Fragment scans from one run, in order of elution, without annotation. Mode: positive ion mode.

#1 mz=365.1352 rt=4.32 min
x = [109.104, 128.079, 167.070, 172.123, 185.136, 190.134, 196.035, 212.153, 221.035, 237.111, 265.140, 305.152, 309.181, 329.215, 345.139, 347.088, 363.233, 365.135];
int = [14, 18, 62, 15, 14, 8, 17, 11, 11, 10, 10, 10, 8, 8, 18, 10, 10, 100];

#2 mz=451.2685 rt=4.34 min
x = [101.059, 111.043, 139.052, 167.100, 203.127, 207.137, 227.126, 228.134, 243.166, 245.146, 251.128, 283.099, 367.315, 393.222, 415.237, 433.271, 449.260, 451.272];
int = [17, 17, 12, 15, 19, 14, 54, 13, 12, 15, 22, 15, 26, 16, 63, 36, 74, 100];

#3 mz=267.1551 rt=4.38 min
x = [118.084, 164.110, 191.109, 193.116, 209.118, 233.124, 249.182, 265.171];
int = [81, 78, 100, 44, 73, 42, 83, 70];

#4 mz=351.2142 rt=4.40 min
x = [155.082, 207.018, 225.139, 249.146, 275.115, 281.172, 307.132, 327.149, 332.187, 333.141, 334.243, 349.157, 349.203, 351.212];
int = [17, 14, 19, 25, 15, 15, 16, 13, 12, 17, 15, 25, 61, 100];

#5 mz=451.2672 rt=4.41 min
x = [107.085, 123.036, 139.047, 173.094, 251.121, 251.168, 295.232, 307.106, 322.193, 335.190, 338.666, 340.232, 345.204, 377.179, 393.218, 403.217, 449.248, 451.273];
int = [40, 23, 34, 18, 16, 20, 22, 21, 21, 20, 25, 16, 17, 21, 17, 17, 81, 100];

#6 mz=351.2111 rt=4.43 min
x = [137.059, 191.109, 193.127, 215.042, 217.109, 217.154, 289.103, 291.165, 292.128, 325.212, 328.167, 333.139, 333.216, 334.067, 349.274];
int = [51, 80, 32, 42, 60, 45, 40, 34, 45, 31, 52, 32, 100, 73, 47];

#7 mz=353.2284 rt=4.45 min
x = [184.105, 199.135, 211.130, 216.104, 222.062, 235.106, 249.031, 285.164, 315.200, 323.192, 335.266, 351.162, 351.193, 351.215, 351.269, 353.225];
int = [16, 12, 16, 9, 21, 13, 20, 17, 13, 10, 7, 9, 20, 39, 11, 100];

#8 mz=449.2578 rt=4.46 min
x = [112.122, 122.086, 139.107, 140.054, 197.113, 205.122, 218.074, 237.113, 245.191, 247.102, 249.144, 255.122, 271.136, 281.143, 333.164, 407.150, 409.162, 447.238];
int = [53, 66, 45, 55, 46, 49, 47, 46, 49, 77, 100, 58, 61, 47, 51, 46, 56, 96];

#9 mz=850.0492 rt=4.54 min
x = [115.072, 163.149, 166.076, 167.083, 217.124, 319.933, 323.199, 389.967, 451.951, 477.147, 543.960, 563.952, 635.977, 675.972, 807.993, 809.007, 810.015, 850.043];
int = [6, 6, 7, 11, 6, 9, 6, 7, 8, 6, 7, 7, 6, 14, 100, 30, 9, 42];

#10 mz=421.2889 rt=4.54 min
x = [99.043, 135.119, 161.096, 178.058, 235.139, 263.126, 267.161, 274.158, 315.135, 333.133, 339.175, 392.269, 403.287, 404.274, 415.139, 419.231, 419.283, 421.289];
int = [5, 4, 5, 8, 4, 7, 5, 5, 5, 5, 4, 7, 7, 4, 6, 6, 8, 100];

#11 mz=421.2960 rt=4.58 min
x = [150.057, 176.115, 179.040, 183.081, 193.119, 201.162, 217.101, 221.110, 226.033, 291.022, 369.160, 374.277, 376.218, 385.181, 401.253, 403.240, 419.236, 419.272];
int = [36, 42, 34, 60, 56, 41, 65, 47, 47, 42, 51, 42, 41, 49, 38, 36, 58, 100];

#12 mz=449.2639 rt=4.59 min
x = [128.964, 135.008, 139.048, 151.113, 177.121, 205.158, 227.119, 241.137, 259.132, 265.216, 318.181, 332.156, 352.219, 431.289, 433.261, 447.168, 447.281, 449.264];
int = [5, 7, 10, 9, 7, 6, 5, 9, 6, 5, 5, 8, 7, 9, 7, 7, 5, 100];

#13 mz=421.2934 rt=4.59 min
x = [107.085, 161.107, 171.141, 209.089, 274.030, 290.193, 304.206, 315.142, 315.196, 361.192, 364.199, 369.164, 373.264, 392.172, 419.041, 419.196, 419.246, 419.290];
int = [50, 47, 75, 46, 44, 61, 44, 60, 59, 50, 64, 45, 45, 67, 60, 43, 100, 70];

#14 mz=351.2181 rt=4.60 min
x = [97.058, 151.079, 175.073, 199.142, 203.146, 213.037, 222.092, 226.083, 241.140, 265.145, 292.227, 293.199, 315.260, 316.191, 333.213, 349.103, 349.199, 349.247];
int = [55, 89, 100, 92, 89, 84, 95, 97, 69, 92, 47, 21, 82, 69, 82, 48, 84, 77];

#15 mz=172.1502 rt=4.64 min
x = [107.082, 114.093, 128.104, 142.118, 154.122, 156.141, 170.150, 172.146];
int = [19, 25, 100, 17, 18, 55, 57, 18];

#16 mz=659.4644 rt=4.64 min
x = [240.235, 241.239, 262.218, 306.089, 307.272, 308.271, 343.302, 365.274, 366.278, 392.170, 579.381, 657.378];
int = [7, 7, 3, 6, 20, 13, 11, 100, 45, 3, 6, 4];

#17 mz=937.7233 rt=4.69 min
x = [240.231, 241.234, 343.294, 344.296, 685.583, 686.586, 687.586];
int = [100, 16, 44, 8, 49, 17, 4];

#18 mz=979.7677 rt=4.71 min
x = [240.232, 241.238, 242.246, 343.296, 344.300, 345.297, 365.298, 366.276, 685.583, 686.586, 687.596];
int = [100, 17, 3, 48, 10, 3, 2, 2, 50, 18, 4];

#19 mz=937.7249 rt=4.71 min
x = [96.051, 133.100, 209.073, 240.230, 241.233, 242.247, 329.094, 331.103, 333.100, 343.291, 344.298, 348.122, 349.112, 366.286, 443.116, 643.291, 685.578, 686.594];
int = [5, 6, 6, 100, 21, 7, 7, 11, 8, 44, 9, 11, 16, 5, 5, 16, 38, 31];

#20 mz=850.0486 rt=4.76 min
x = [123.081, 221.945, 236.960, 238.951, 335.948, 431.946, 451.951, 543.969, 561.987, 563.968, 655.983, 675.983, 677.021, 696.977, 808.003, 809.005, 810.007, 850.050];
int = [3, 2, 3, 3, 3, 4, 5, 3, 5, 6, 3, 13, 3, 3, 100, 11, 3, 34];

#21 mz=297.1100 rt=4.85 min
x = [99.082, 109.100, 112.117, 123.116, 125.095, 163.109, 177.166, 205.103, 243.212, 255.227, 256.128, 275.259, 278.217, 279.196, 279.223, 297.109];
int = [6, 3, 8, 6, 6, 7, 25, 6, 4, 9, 8, 6, 9, 5, 6, 100];

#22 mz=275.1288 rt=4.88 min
x = [83.083, 111.117, 117.054, 192.962, 193.086, 257.192];
int = [93, 80, 100, 62, 52, 42];

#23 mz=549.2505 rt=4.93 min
x = [104.961, 109.069, 123.041, 137.092, 167.067, 191.095, 223.140, 263.081, 263.234, 275.163, 279.166, 287.204, 297.112, 298.116, 309.169, 314.162, 315.121, 547.334];
int = [15, 18, 15, 15, 16, 16, 14, 19, 15, 15, 18, 19, 100, 28, 15, 18, 17, 29];

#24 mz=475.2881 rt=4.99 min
x = [148.118, 151.103, 153.093, 173.139, 209.119, 209.184, 215.145, 247.117, 282.236, 288.160, 294.117, 338.314, 355.069, 433.127, 455.286, 457.286, 459.312, 473.255];
int = [60, 47, 47, 58, 44, 79, 48, 48, 70, 46, 49, 76, 69, 48, 100, 57, 69, 65];

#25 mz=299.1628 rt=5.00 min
x = [107.040, 171.111, 183.102, 188.068, 211.129, 221.231, 240.235, 258.247, 262.226, 264.196, 282.210, 299.164];
int = [11, 16, 16, 19, 7, 23, 30, 13, 20, 19, 15, 100];

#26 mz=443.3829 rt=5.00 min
x = [171.137, 172.145, 178.116, 235.169, 241.197, 261.154, 264.171, 316.133, 322.310, 340.321, 341.332, 351.154, 352.153, 368.281, 374.167, 374.425, 379.174, 443.385];
int = [13, 13, 15, 11, 11, 12, 12, 14, 26, 90, 35, 22, 13, 11, 26, 13, 17, 100];

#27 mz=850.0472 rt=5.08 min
x = [245.936, 248.919, 297.926, 299.170, 320.911, 328.966, 339.937, 359.945, 523.969, 543.962, 563.972, 564.977, 655.961, 675.981, 808.004, 809.002, 810.002, 850.045];
int = [5, 7, 4, 4, 4, 3, 3, 6, 3, 6, 4, 3, 5, 12, 100, 23, 4, 31];

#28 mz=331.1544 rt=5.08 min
x = [102.053, 133.083, 148.985, 152.115, 167.002, 240.201, 253.202, 263.234, 271.169, 293.215, 331.159];
int = [14, 13, 100, 6, 10, 5, 19, 10, 13, 11, 77];

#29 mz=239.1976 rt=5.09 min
x = [95.082, 163.074, 164.072, 195.127, 225.121, 239.199];
int = [5, 6, 6, 14, 6, 100];

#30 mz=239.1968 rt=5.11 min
x = [95.088, 117.089, 133.080, 137.096, 163.070, 167.068, 181.120, 193.126, 195.146, 222.171, 239.199];
int = [10, 10, 8, 8, 15, 10, 9, 8, 14, 7, 100];

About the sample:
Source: Homo sapiens
Instrument: maXis
Preparation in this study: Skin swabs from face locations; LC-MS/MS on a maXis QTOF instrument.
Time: day 1, 0 hours after first use
Treatment: Colgate facial cleanser
Material: facial skin swab
Title: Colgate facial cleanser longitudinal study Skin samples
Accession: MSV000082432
